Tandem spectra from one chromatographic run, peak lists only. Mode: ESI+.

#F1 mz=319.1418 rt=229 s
176.110,17|205.066,19|233.138,40|234.149,29|236.841,15|253.014,22|262.117,15|277.108,15|277.133,39|279.131,32|300.136,26|315.150,17|317.096,22|319.142,100

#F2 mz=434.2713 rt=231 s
86.098,22|132.101,64|169.136,52|197.127,97|295.187,30|295.689,17|296.196,93|297.201,22|342.185,19|367.264,29|376.219,19|393.251,39|395.264,100|396.267,19

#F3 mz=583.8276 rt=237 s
227.106,13|229.150,17|230.114,14|230.153,12|241.154,26|245.122,11|247.135,9|326.210,10|342.184,29|343.177,9|344.180,100|345.185,18|360.197,15|427.285,13

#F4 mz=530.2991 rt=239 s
116.071,30|150.976,21|155.086,34|197.120,17|217.132,18|227.119,28|229.109,23|229.153,100|255.119,37|284.128,18|326.206,39|327.162,19|339.191,19|530.294,29

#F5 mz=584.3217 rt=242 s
116.073,63|183.155,53|211.147,72|213.159,48|229.152,61|230.113,100|231.128,41|241.162,70|245.125,56|259.120,63|326.204,82|342.174,47|356.169,41|470.271,40

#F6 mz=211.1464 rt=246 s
114.066,4|138.127,8|149.070,6|150.092,3|169.069,2|183.150,9|185.130,4|211.144,100

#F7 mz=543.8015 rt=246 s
116.068,100|183.151,11|211.142,8|229.153,29|230.159,6|233.137,11|255.105,6|261.129,7|326.204,8|365.160,9|376.186,10|383.222,7|473.241,11|474.259,7

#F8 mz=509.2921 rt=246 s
116.073,35|200.142,30|229.158,100|281.150,66|282.149,53|283.114,34|326.198,32|342.186,40|359.163,40|366.238,38|394.227,74|395.244,40|455.262,33|482.215,27

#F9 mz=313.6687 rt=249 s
116.071,50|178.061,13|179.067,9|183.150,13|195.133,7|200.167,25|206.063,17|207.064,7|217.073,8|273.136,100|274.134,15|277.222,11|301.093,8|301.131,50

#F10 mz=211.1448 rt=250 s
83.083,4|98.064,3|149.144,4|169.018,2|177.128,3|183.153,14|192.140,3|195.139,4|211.147,100

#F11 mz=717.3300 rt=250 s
215.143,38|229.127,30|229.154,100|230.112,32|244.132,67|245.113,42|279.166,38|307.108,39|326.215,27|342.226,29|420.198,35|473.272,53|700.277,26|714.427,35

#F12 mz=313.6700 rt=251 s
116.072,58|183.153,13|193.154,14|200.167,12|202.169,16|205.077,19|213.149,13|269.108,17|273.100,17|273.136,100|274.133,23|283.123,13|295.235,14|301.131,25

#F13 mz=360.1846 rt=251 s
156.085,8|168.082,12|181.092,14|194.098,7|226.095,8|244.130,7|254.146,11|259.153,8|270.152,30|282.149,18|283.161,9|296.165,7|300.160,30|360.181,100

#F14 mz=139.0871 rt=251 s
95.049,8|98.983,7|109.066,12|120.040,3|121.073,27|139.089,100

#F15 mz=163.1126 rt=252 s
105.014,11|107.041,20|136.035,4|144.085,14|163.114,100

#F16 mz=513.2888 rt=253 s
167.126,15|199.144,45|211.139,17|215.137,37|229.052,16|229.148,30|231.153,15|232.130,16|245.117,100|311.131,15|342.184,14|355.154,20|400.229,16|416.188,16

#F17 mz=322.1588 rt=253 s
116.066,26|160.080,20|163.111,14|188.044,16|218.132,40|241.144,13|245.133,17|246.123,15|248.080,15|274.154,34|279.026,15|286.151,18|320.206,17|322.161,100

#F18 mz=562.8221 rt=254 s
116.073,43|135.089,29|171.147,50|199.142,41|217.139,38|226.118,37|227.103,55|229.156,81|230.106,100|240.101,29|245.131,50|342.180,59|344.186,87|345.189,30

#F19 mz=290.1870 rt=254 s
116.073,100|147.117,12|178.130,12|183.116,12|229.157,8|231.090,12|243.018,15|244.131,14|245.012,14|247.054,4|251.132,7|251.160,32|253.057,17|271.196,7

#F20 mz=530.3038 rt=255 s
155.079,30|175.063,17|211.143,19|229.153,100|235.128,18|245.122,15|272.154,22|283.196,17|315.143,17|374.204,16|488.044,18|527.296,19|528.305,23|530.303,54

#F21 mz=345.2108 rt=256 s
133.059,32|156.155,36|160.087,40|167.108,34|188.101,43|193.157,49|214.996,36|221.158,53|227.090,59|229.184,47|230.104,34|245.168,53|249.158,100|300.175,34

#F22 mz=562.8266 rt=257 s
118.072,28|118.087,28|199.134,34|217.109,26|218.131,23|229.124,27|229.152,100|245.133,22|286.151,30|342.189,37|344.180,48|346.172,29|358.071,27|361.199,30

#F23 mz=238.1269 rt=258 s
109.102,7|163.078,13|178.065,6|188.061,4|194.097,5|197.128,4|220.059,3|220.098,3|220.890,2|222.882,2|223.151,5|238.124,100

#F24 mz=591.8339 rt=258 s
116.074,60|163.127,31|204.090,30|217.124,35|229.150,100|242.191,35|244.127,41|246.119,31|275.201,36|316.156,29|328.213,32|376.182,34|377.180,36|589.332,31

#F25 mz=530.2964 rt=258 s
154.088,19|155.081,25|163.067,21|218.107,18|229.154,100|230.152,31|245.136,27|266.123,20|303.098,19|303.138,21|339.173,21|451.259,18|527.282,20|528.239,18

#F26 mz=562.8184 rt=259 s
118.074,27|118.089,45|170.142,37|171.126,32|171.151,65|199.106,37|199.146,40|227.102,38|229.156,54|272.159,27|342.191,45|344.171,100|455.259,27|472.247,33

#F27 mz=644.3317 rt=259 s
213.129,6|229.156,100|230.160,17|255.115,12|283.109,15|296.145,5|340.190,14|344.160,5|360.198,7|388.190,6|416.190,8|417.190,7|493.246,7|644.334,24

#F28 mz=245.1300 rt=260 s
120.089,90|148.982,87|172.110,71|198.141,100|235.077,56

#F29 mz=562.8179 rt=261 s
84.081,37|118.086,62|171.148,81|199.138,100|209.131,50|227.107,52|229.155,85|245.087,40|245.112,61|344.185,96|345.195,95|361.193,63|455.260,50|472.290,39

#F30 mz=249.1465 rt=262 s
99.985,20|175.135,21|182.979,29|191.137,23|213.163,9|249.145,100

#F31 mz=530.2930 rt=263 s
136.076,24|188.058,24|203.106,28|214.127,28|229.160,100|230.103,62|230.150,48|231.881,21|245.132,25|255.122,23|291.102,21|299.158,21|359.141,22|511.197,25

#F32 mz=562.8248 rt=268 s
183.154,40|199.110,25|199.146,64|200.153,25|203.106,18|207.065,24|211.105,19|229.152,100|263.138,30|284.148,22|295.230,21|344.175,53|387.209,30|401.203,21

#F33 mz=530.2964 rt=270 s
86.102,18|103.054,14|120.079,13|156.058,15|227.129,28|229.153,100|230.167,13|235.115,21|242.154,15|257.133,19|284.112,20|302.143,20|376.223,15|530.297,29

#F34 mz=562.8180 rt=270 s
171.154,24|183.155,20|199.109,24|199.141,42|201.156,19|217.128,25|229.119,19|229.161,23|230.165,17|283.133,17|326.153,18|344.187,100|415.170,23|466.189,17

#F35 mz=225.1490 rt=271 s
167.066,14|225.145,100

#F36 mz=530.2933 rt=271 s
117.090,21|155.082,57|183.147,21|205.090,23|229.155,100|230.154,22|231.154,25|235.116,34|281.202,22|300.097,29|382.181,25|426.217,19|472.260,20|506.269,21

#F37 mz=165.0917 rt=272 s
79.014,3|116.866,3|120.081,11|123.044,3|147.077,3|165.091,100

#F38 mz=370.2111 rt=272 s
132.103,9|160.043,8|178.059,11|183.148,16|188.052,10|206.057,8|229.156,92|230.162,14|273.071,7|273.096,11|273.136,100|274.139,18|301.131,65|302.136,8

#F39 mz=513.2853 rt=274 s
102.053,16|120.083,15|199.108,19|217.137,20|231.120,15|244.133,21|245.116,100|295.166,20|300.120,19|343.188,31|345.068,18|360.980,15|392.185,18|427.271,19

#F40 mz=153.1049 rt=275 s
94.062,22|127.101,18|153.106,100

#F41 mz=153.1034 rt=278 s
97.985,22|153.104,100

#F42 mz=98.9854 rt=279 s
98.066,27|98.989,100

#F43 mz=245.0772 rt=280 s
119.083,76|172.138,93|179.089,87|192.941,74|197.132,100

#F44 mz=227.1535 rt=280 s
105.038,12|169.040,16|191.144,9|209.086,8|211.101,18|217.975,18|227.156,100

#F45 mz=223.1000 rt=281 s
119.084,14|149.025,60|159.966,7|177.053,100|177.861,4|178.028,14|178.058,21

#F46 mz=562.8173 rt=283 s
118.088,94|199.114,41|199.138,35|227.103,44|229.130,34|230.120,28|245.123,25|246.141,26|295.170,59|344.187,100|345.179,24|358.201,23|427.268,23|455.210,31

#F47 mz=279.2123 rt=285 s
109.097,19|116.065,18|135.119,4|135.138,5|179.086,12|189.044,15|191.079,18|206.100,11|210.033,14|219.090,20|233.138,37|261.202,10|277.156,11|279.210,100

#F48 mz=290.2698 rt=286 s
97.099,25|116.073,43|188.068,18|195.112,23|208.203,28|213.154,29|223.158,28|228.233,17|242.253,24|243.155,17|252.150,21|264.236,20|267.070,17|290.272,100

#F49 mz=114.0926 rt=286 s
113.022,25|113.095,24|113.968,27|114.092,100

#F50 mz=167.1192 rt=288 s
125.981,65|144.000,100|159.073,60|161.999,75

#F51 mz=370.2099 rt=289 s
132.101,26|183.152,20|199.146,10|206.055,15|211.144,17|218.074,10|219.024,11|229.158,100|255.125,21|273.134,92|274.105,11|274.138,17|301.126,23|302.127,13

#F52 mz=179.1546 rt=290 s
127.046,16|179.157,100

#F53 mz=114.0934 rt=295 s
100.941,19|114.093,100

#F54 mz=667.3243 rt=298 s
213.070,11|229.169,11|264.115,77|265.116,11|292.108,100|293.112,38|307.129,8|344.020,8|360.171,8|360.198,8|438.155,11|592.844,9|664.885,8|667.330,10

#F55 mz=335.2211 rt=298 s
119.047,15|136.081,18|182.075,12|230.147,14|245.132,11|264.109,15|289.140,23|290.113,24|290.157,21|292.136,12|300.189,15|331.099,12|333.235,12|335.218,100

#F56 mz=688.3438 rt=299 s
167.086,25|183.147,27|211.144,35|262.126,26|268.066,62|326.205,100|335.156,59|336.159,30|363.146,51|460.200,49|461.206,26|473.239,28|573.292,49|688.342,38

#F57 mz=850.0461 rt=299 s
185.077,11|226.993,10|244.927,11|261.117,12|330.134,11|359.928,10|384.194,9|451.952,12|483.165,9|675.975,14|808.003,100|809.002,11|810.060,11|850.051,38

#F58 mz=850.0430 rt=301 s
177.162,12|230.111,13|267.007,14|320.936,14|408.140,13|431.931,13|452.178,12|563.961,24|583.966,18|675.972,23|807.976,100|808.916,15|809.009,61|850.040,68

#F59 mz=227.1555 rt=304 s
82.049,5|95.084,7|99.080,4|101.062,6|112.122,8|125.097,4|143.080,5|149.062,5|171.104,5|191.169,10|209.088,11|209.167,9|209.191,5|227.157,100

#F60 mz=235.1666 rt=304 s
97.912,6|197.131,10|231.092,17|235.164,100

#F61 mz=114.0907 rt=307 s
113.050,15|113.968,21|114.039,5|114.091,100

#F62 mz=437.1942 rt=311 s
164.106,11|171.071,14|181.087,11|183.139,11|214.136,15|224.087,10|238.253,15|257.178,11|296.150,16|298.082,9|303.119,23|317.177,8|418.217,8|437.199,100

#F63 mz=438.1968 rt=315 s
88.035,65|122.095,66|169.130,54|196.088,62|211.175,54|213.161,45|245.081,100|247.214,49|307.060,63|309.146,67|310.218,55|344.189,44|371.217,54|423.275,53

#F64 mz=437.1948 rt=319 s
189.158,19|192.030,12|203.171,25|248.145,8|251.180,18|263.132,9|297.148,12|309.173,12|350.927,19|363.034,10|389.097,21|415.189,11|435.202,11|437.191,100

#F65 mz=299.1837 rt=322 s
86.094,9|163.136,14|165.173,10|203.069,8|234.203,10|257.243,20|276.243,8|279.229,10|280.054,4|281.251,8|283.187,8|297.150,11|297.263,10|299.182,100

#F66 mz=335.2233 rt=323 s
216.171,18|219.116,6|219.938,4|220.151,28|223.158,16|229.152,14|259.020,13|275.103,10|329.082,8|331.131,13|335.222,100

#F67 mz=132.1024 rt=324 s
86.100,25|91.052,20|132.104,100

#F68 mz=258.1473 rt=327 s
103.073,8|129.022,6|135.085,7|156.085,8|179.132,7|184.073,7|189.045,7|197.131,16|212.137,10|213.147,10|213.174,10|219.116,12|239.191,8|258.151,100

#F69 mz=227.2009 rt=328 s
93.070,90|95.082,75|109.105,59|123.041,75|135.122,49|181.091,100

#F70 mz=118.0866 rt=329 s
118.085,100

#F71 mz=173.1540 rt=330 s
89.062,31|103.081,9|117.095,11|132.880,6|164.112,8|173.156,100

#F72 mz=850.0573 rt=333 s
210.851,12|236.964,13|245.072,15|315.034,12|320.926,11|431.943,15|543.973,13|563.956,18|675.855,11|675.974,30|807.833,12|808.018,100|809.003,24|850.058,31

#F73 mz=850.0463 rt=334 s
277.948,9|299.929,8|541.977,9|543.953,10|545.225,9|566.954,8|647.336,8|675.985,18|693.968,8|807.990,100|809.007,20|810.013,18|811.068,10|850.052,22

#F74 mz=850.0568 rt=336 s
131.068,8|215.133,8|369.945,8|428.856,8|563.868,7|563.951,9|564.930,7|675.980,13|788.938,7|807.880,8|808.007,100|808.973,17|810.024,9|850.055,72

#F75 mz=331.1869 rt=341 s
170.128,6|197.116,8|199.110,6|218.044,9|233.129,8|237.220,8|261.135,7|276.118,5|289.109,5|295.229,5|314.206,6|329.209,7|331.186,100

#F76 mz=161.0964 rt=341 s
134.110,15|144.010,5|161.099,100

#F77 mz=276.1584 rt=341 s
151.116,12|177.096,5|195.067,5|202.117,8|218.107,9|218.133,3|229.996,10|242.219,7|246.119,10|249.182,4|260.127,15|261.132,6|264.950,10|276.159,100

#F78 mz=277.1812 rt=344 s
120.076,23|138.063,20|155.089,18|165.051,64|179.087,16|193.118,9|197.161,15|205.075,20|221.116,100|222.080,14|222.120,36|235.171,21|270.067,16|275.191,22

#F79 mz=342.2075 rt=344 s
190.019,11|225.157,4|229.998,9|230.121,7|285.141,10|299.168,8|300.153,13|302.155,9|315.189,7|340.056,19|340.275,6|342.203,100

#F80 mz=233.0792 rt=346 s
126.917,16|182.903,4|205.117,15|233.076,100

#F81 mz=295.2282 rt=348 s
112.072,13|187.116,21|212.149,12|222.126,15|226.160,12|235.166,20|237.224,17|261.221,17|272.022,8|275.128,22|277.192,28|279.240,11|295.231,100

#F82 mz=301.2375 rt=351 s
106.023,23|177.169,18|199.097,37|219.039,21|221.086,30|236.886,16|264.150,10|274.884,20|279.169,15|299.221,11|299.359,5|301.233,100

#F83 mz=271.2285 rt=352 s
95.084,14|97.103,12|109.104,14|123.116,12|129.086,11|137.130,11|139.111,17|147.122,13|179.125,11|211.148,30|252.145,14|253.113,11|253.889,12|271.230,100

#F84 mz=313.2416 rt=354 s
109.090,61|161.127,47|179.179,38|193.120,60|202.166,70|235.204,52|237.222,64|238.112,43|269.010,42|271.073,62|277.224,66|280.148,56|295.205,100|311.210,53

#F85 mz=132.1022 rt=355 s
86.096,24|132.103,100

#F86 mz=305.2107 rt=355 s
91.047,14|233.144,12|241.119,14|243.219,10|280.807,3|285.257,11|303.161,11|305.211,100

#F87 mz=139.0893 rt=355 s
109.036,7|109.078,21|121.079,14|139.089,100

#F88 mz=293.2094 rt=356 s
141.031,26|221.118,100|291.124,70

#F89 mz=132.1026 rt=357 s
86.096,66|132.103,100

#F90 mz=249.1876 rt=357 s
193.123,35|213.976,2|215.182,1|249.188,100

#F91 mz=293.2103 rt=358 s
121.069,46|163.023,58|190.116,81|203.090,100|221.097,68|233.156,72|252.799,72|277.189,67

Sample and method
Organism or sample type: Staphylococcus caprae
Instrument: maXis
Material: bacterial culture supernatant extract
Setting: healthy human skin isolate
Extract: methanol
Medium: Tryptic Soy Broth
Title: Staphylococcus healthy skin isolates
